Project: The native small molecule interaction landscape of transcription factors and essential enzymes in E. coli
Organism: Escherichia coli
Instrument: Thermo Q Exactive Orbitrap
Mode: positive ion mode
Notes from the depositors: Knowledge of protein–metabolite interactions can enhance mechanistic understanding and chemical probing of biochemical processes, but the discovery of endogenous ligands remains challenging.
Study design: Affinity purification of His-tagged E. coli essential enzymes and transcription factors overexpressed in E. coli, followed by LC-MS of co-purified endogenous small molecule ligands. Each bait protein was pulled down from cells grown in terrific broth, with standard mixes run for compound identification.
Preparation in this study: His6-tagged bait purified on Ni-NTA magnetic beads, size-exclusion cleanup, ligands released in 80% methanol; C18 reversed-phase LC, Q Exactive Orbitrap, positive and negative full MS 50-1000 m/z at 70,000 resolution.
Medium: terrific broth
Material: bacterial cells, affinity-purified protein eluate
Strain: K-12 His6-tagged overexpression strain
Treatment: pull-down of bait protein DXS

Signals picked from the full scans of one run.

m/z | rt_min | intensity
437.192 | 7.58 | 6.4e5
584.413 | 7.58 | 4.0e5
527.444 | 7.58 | 3.6e5
319.167 | 7.58 | 2.9e5
645.506 | 7.60 | 5.9e5
689.532 | 7.62 | 1.0e6
118.088 | 7.62 | 7.5e5
721.523 | 7.62 | 3.5e5
733.558 | 7.64 | 1.0e6
705.527 | 7.64 | 4.1e5
559.449 | 7.66 | 5.5e6
777.585 | 7.66 | 5.0e5
546.455 | 7.66 | 2.7e5
756.435 | 7.66 | 1.6e5
180.097 | 7.66 | 1.1e5
543.454 | 7.68 | 2.0e7
575.444 | 7.68 | 4.0e6
597.425 | 7.68 | 4.4e5
365.132 | 7.70 | 1.1e5
511.449 | 7.72 | 1.4e6
527.444 | 7.72 | 4.2e5
297.211 | 7.72 | 1.7e5
329.246 | 7.72 | 1.5e5
541.460 | 7.74 | 4.5e6
557.454 | 7.74 | 1.3e6
105.138 | 7.74 | 1.5e5
203.243 | 7.74 | 1.4e5
118.020 | 7.74 | 1.2e5
293.243 | 7.74 | 1.2e5
573.448 | 7.76 | 9.6e5
117.986 | 7.76 | 1.3e5
503.400 | 7.76 | 1.3e5
242.283 | 7.78 | 9.5e6
257.219 | 7.78 | 5.3e6
232.086 | 7.78 | 2.6e5
292.274 | 7.78 | 1.5e5
557.471 | 7.80 | 3.1e5
589.459 | 7.80 | 1.3e5
118.225 | 7.80 | 1.3e5
258.216 | 7.80 | 1.2e5
677.536 | 7.82 | 1.1e6
709.526 | 7.82 | 6.0e5
693.531 | 7.82 | 5.8e5
576.416 | 7.82 | 2.7e5
585.485 | 7.84 | 3.1e6
601.480 | 7.84 | 9.5e5
617.475 | 7.84 | 6.9e5
629.512 | 7.88 | 1.8e6
525.465 | 7.88 | 1.3e6
557.454 | 7.88 | 3.9e5
555.475 | 7.90 | 6.5e5
661.501 | 7.90 | 6.1e5
118.088 | 7.92 | 8.1e5
674.541 | 7.92 | 4.1e5
689.533 | 7.92 | 4.0e5
717.564 | 7.96 | 5.4e5
599.501 | 7.98 | 5.6e5
118.157 | 8.04 | 9.0e5
643.527 | 8.04 | 5.2e5
240.221 | 8.06 | 1.1e5
516.472 | 8.10 | 4.8e5
642.399 | 8.12 | 4.0e5
141.102 | 8.12 | 1.4e5
118.150 | 8.16 | 1.7e5
677.537 | 8.18 | 1.1e5
121.130 | 8.20 | 1.2e5
242.283 | 8.22 | 5.8e7
685.553 | 8.22 | 4.8e5
142.158 | 8.22 | 3.2e5
503.387 | 8.22 | 3.2e5
625.553 | 8.22 | 2.2e5
523.374 | 8.22 | 1.7e5
182.190 | 8.22 | 1.4e5
518.310 | 8.22 | 1.1e5
613.454 | 8.24 | 3.1e5
862.670 | 8.24 | 1.2e5
612.503 | 8.26 | 4.5e5
568.477 | 8.26 | 4.0e5
584.472 | 8.26 | 3.0e5
500.370 | 8.28 | 7.0e5
792.581 | 8.30 | 5.7e5
235.144 | 8.30 | 4.9e5
487.392 | 8.30 | 3.1e5
319.191 | 8.30 | 3.0e5
146.153 | 8.30 | 2.8e5
118.094 | 8.30 | 1.4e5
704.528 | 8.32 | 9.3e5
748.555 | 8.32 | 8.1e5
660.503 | 8.32 | 6.5e5
239.247 | 8.32 | 6.0e5
676.497 | 8.32 | 5.4e5
720.523 | 8.32 | 4.8e5
117.986 | 8.32 | 1.6e5
846.674 | 8.32 | 1.5e5
389.282 | 8.34 | 5.3e5
616.477 | 8.34 | 3.6e5
487.405 | 8.34 | 2.8e5
269.185 | 8.34 | 1.9e5
942.640 | 8.34 | 1.8e5
669.558 | 8.36 | 8.8e6
701.548 | 8.36 | 4.3e6
685.553 | 8.36 | 3.2e6
118.088 | 8.36 | 9.8e5
298.346 | 8.36 | 4.6e5
1132.760 | 8.40 | 2.2e6
868.604 | 8.40 | 1.6e6
1176.787 | 8.40 | 1.5e6
1148.755 | 8.40 | 1.2e6
1220.813 | 8.40 | 1.2e6
928.624 | 8.40 | 1.1e6
1192.781 | 8.40 | 1.0e6
1264.839 | 8.40 | 8.4e5
1236.808 | 8.40 | 8.4e5
824.578 | 8.40 | 6.6e5
1222.849 | 8.40 | 5.9e5
1266.874 | 8.40 | 5.7e5
1309.895 | 8.40 | 5.3e5
1280.833 | 8.40 | 5.0e5
1308.865 | 8.40 | 3.9e5
1000.682 | 8.42 | 3.9e6
1044.708 | 8.42 | 3.8e6
956.656 | 8.42 | 3.6e6
1088.734 | 8.42 | 3.0e6
912.630 | 8.42 | 2.5e6
1016.676 | 8.42 | 2.2e6
1104.729 | 8.42 | 2.0e6
1060.703 | 8.42 | 1.9e6
972.651 | 8.42 | 1.9e6
1178.819 | 8.42 | 7.9e5
1134.794 | 8.42 | 6.3e5
884.597 | 8.42 | 5.5e5
1090.768 | 8.42 | 5.1e5
938.674 | 8.42 | 3.6e5
954.670 | 8.42 | 3.4e5
677.535 | 8.42 | 2.3e5
292.180 | 8.44 | 2.0e5
850.623 | 8.46 | 2.4e6
118.156 | 8.46 | 1.2e6
894.649 | 8.46 | 1.1e6
910.644 | 8.46 | 5.8e5
1058.723 | 8.46 | 3.7e5
1014.696 | 8.46 | 3.3e5
1146.774 | 8.46 | 2.5e5
806.596 | 8.48 | 3.0e6
866.617 | 8.48 | 1.1e6
118.259 | 8.48 | 2.5e5
822.591 | 8.50 | 1.8e6
718.544 | 8.51 | 1.0e7
734.539 | 8.51 | 6.7e6
762.570 | 8.51 | 6.1e6
778.565 | 8.51 | 4.3e6
639.406 | 8.51 | 8.1e5
704.529 | 8.51 | 8.0e5
683.432 | 8.51 | 7.0e5
450.319 | 8.51 | 2.3e5
674.518 | 8.53 | 9.3e6
690.513 | 8.53 | 5.2e6
223.254 | 8.53 | 9.3e5
660.502 | 8.53 | 8.6e5
655.380 | 8.53 | 6.1e5
630.492 | 8.55 | 7.0e6
646.487 | 8.55 | 4.1e6
602.461 | 8.55 | 2.2e6
567.328 | 8.55 | 1.7e6
118.157 | 8.55 | 1.5e6
611.354 | 8.55 | 1.4e6
595.380 | 8.55 | 8.7e5
616.476 | 8.55 | 7.1e5
551.354 | 8.55 | 6.3e5
532.421 | 8.55 | 2.6e5
240.222 | 8.55 | 2.2e5
121.130 | 8.55 | 2.0e5
586.466 | 8.57 | 1.9e6
558.435 | 8.57 | 8.4e5
333.204 | 8.57 | 4.9e5
507.328 | 8.57 | 4.5e5
514.409 | 8.57 | 2.7e5
118.083 | 8.57 | 2.3e5
118.162 | 8.57 | 2.2e5
862.669 | 8.57 | 2.0e5
118.088 | 8.59 | 1.7e6
516.315 | 8.59 | 5.1e5
821.635 | 8.59 | 4.8e5
809.635 | 8.59 | 3.6e5
463.301 | 8.59 | 3.1e5
781.570 | 8.59 | 2.8e5
118.020 | 8.59 | 2.7e5
166.086 | 8.59 | 2.5e5
924.735 | 8.59 | 2.2e5
199.216 | 8.59 | 2.0e5
938.750 | 8.61 | 4.7e5
301.214 | 8.63 | 1.1e6
317.209 | 8.63 | 8.5e5
269.185 | 8.63 | 4.9e5
285.289 | 8.65 | 3.3e6
805.641 | 8.67 | 5.1e5
748.554 | 8.67 | 3.1e5
822.638 | 8.67 | 2.6e5
164.143 | 8.67 | 2.4e5
121.130 | 8.67 | 1.9e5
